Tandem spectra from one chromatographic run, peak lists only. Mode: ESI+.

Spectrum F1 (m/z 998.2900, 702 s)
strong (>30%): 355.0715 299.0618 285.0103 359.0302 91.0576
medium (5-30%): 429.0906 225.0437 371.1035 167.0562 149.0456

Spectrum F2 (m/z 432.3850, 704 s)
strong (>30%): 93.0702 133.1016 151.1123 168.1389
medium (5-30%): 110.0968 150.1283 282.2798 91.0546 105.0703 98.0967

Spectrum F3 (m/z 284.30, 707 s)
strong (>30%): 284.2967
weak (<5%): 88.0762 102.0921 116.1075 85.1016

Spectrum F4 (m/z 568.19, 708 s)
strong (>30%): 299.0622 237.0800 355.0709 285.0102 223.0646 91.0576
medium (5-30%): 371.1025 225.0433 167.0558 281.0514

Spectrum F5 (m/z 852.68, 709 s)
strong (>30%): 227.2014 283.2636 255.2325
medium (5-30%): 355.0712 91.0577 299.0618 285.0105
weak (<5%): 359.0297

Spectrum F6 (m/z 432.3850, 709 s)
strong (>30%): 93.0702 133.1015 151.1122 168.1388
medium (5-30%): 282.2797 110.0967 150.1283 81.0703 91.0544 109.1015

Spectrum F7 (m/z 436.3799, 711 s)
strong (>30%): 172.1337 140.1073
medium (5-30%): 95.0858 97.1015
weak (<5%): 123.0807

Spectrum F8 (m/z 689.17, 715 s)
strong (>30%): 91.0576 299.0626 300.0622 167.0561 356.0718 355.0707 416.0391 360.0308 359.0300
medium (5-30%): 225.0431

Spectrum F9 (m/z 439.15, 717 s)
strong (>30%): 371.1640

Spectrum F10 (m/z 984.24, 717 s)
strong (>30%): 91.0577 299.0626 355.0713 167.0560 359.0299 418.9969 285.0102 149.0454 239.0956 225.0431

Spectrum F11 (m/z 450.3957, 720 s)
strong (>30%): 186.1494 154.1231
medium (5-30%): 109.1015

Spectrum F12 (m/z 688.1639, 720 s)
strong (>30%): 91.0577 299.0619 167.0560 415.0379 239.0956 344.9781 149.0453 460.9518 418.9973
medium (5-30%): 359.0306

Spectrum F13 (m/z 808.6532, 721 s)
strong (>30%): 227.2014 283.2637 255.2325
weak (<5%): 808.6561

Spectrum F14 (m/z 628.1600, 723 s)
strong (>30%): 167.0560 91.0577 299.0622 371.0659 359.0299 475.0048 355.0710 149.0453 285.0103 418.9960

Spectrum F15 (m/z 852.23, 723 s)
strong (>30%): 299.0622 355.0713 359.0301 223.0644 285.0103 91.0576 225.0441
medium (5-30%): 429.0903 371.1031 167.0560

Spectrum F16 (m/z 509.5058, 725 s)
strong (>30%): 254.2485 282.2797
medium (5-30%): 253.2645 281.2956 271.2749 299.3062 509.5062 226.2172 310.3106

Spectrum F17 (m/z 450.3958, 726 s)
strong (>30%): 186.1495 154.1232
medium (5-30%): 109.1015

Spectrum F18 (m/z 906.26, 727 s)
strong (>30%): 359.0295 299.0622 355.0706 239.0959 91.0576 429.0904 285.0101 225.0442 167.0562
medium (5-30%): 221.0850

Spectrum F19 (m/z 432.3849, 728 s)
strong (>30%): 136.1125 119.0859 93.0702 168.1388 151.1122
medium (5-30%): 91.0545 400.3587 95.0858 138.1280 107.0857

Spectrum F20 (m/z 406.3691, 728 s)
strong (>30%): 136.1125 119.0859 168.1388 151.1122
medium (5-30%): 93.0702 91.0545 256.2641 110.0968 374.3441 125.0966

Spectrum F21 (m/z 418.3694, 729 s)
strong (>30%): 154.1232 93.0702
medium (5-30%): 119.0859 136.1125 137.0965 95.0858 282.2798 109.1016 91.0546 111.0808

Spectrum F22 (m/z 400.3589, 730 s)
strong (>30%): 119.0859 136.1125
medium (5-30%): 91.0545 93.0701

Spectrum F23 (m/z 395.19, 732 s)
strong (>30%): 395.1854
medium (5-30%): 90.9770 158.9649
weak (<5%): 226.9526 120.1113 104.8825 85.9378

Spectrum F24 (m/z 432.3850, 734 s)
strong (>30%): 136.1125 119.0859 168.1389 93.0702
medium (5-30%): 151.1123 91.0545 400.3584 110.0967 95.0858
weak (<5%): 81.0703

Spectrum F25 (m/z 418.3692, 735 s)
strong (>30%): 154.1232 93.0702
medium (5-30%): 119.0860 136.1125 95.0859 137.0966 91.0545 109.1014 282.2799 110.0968

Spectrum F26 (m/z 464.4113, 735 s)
strong (>30%): 200.1651 168.1389
medium (5-30%): 136.1127 119.0860 432.3819 151.1122 93.0703
weak (<5%): 81.0704 91.0545

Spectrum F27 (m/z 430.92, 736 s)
strong (>30%): 90.9769 226.9522 158.9646

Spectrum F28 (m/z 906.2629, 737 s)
strong (>30%): 359.0299 299.0620 91.0576 239.0957 355.0709 285.0103 225.0436 429.0893 167.0562
medium (5-30%): 221.0848

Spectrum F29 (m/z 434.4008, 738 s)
strong (>30%): 93.0702 133.1016 284.2953 151.1124
medium (5-30%): 168.1391 150.1279 110.0969 91.0544 105.0702

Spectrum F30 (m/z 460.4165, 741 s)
strong (>30%): 93.0702 133.1016 151.1123 168.1387
medium (5-30%): 310.3112 110.0969 150.1283 98.0965 81.0702 91.0545

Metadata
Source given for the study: environmental samples
Acquired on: Q Exactive
Preparation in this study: Water samples extracted by solid-phase extraction (PPL), analyzed by LC-MS/MS on a Q Exactive, positive-mode data-dependent acquisition.
Sample: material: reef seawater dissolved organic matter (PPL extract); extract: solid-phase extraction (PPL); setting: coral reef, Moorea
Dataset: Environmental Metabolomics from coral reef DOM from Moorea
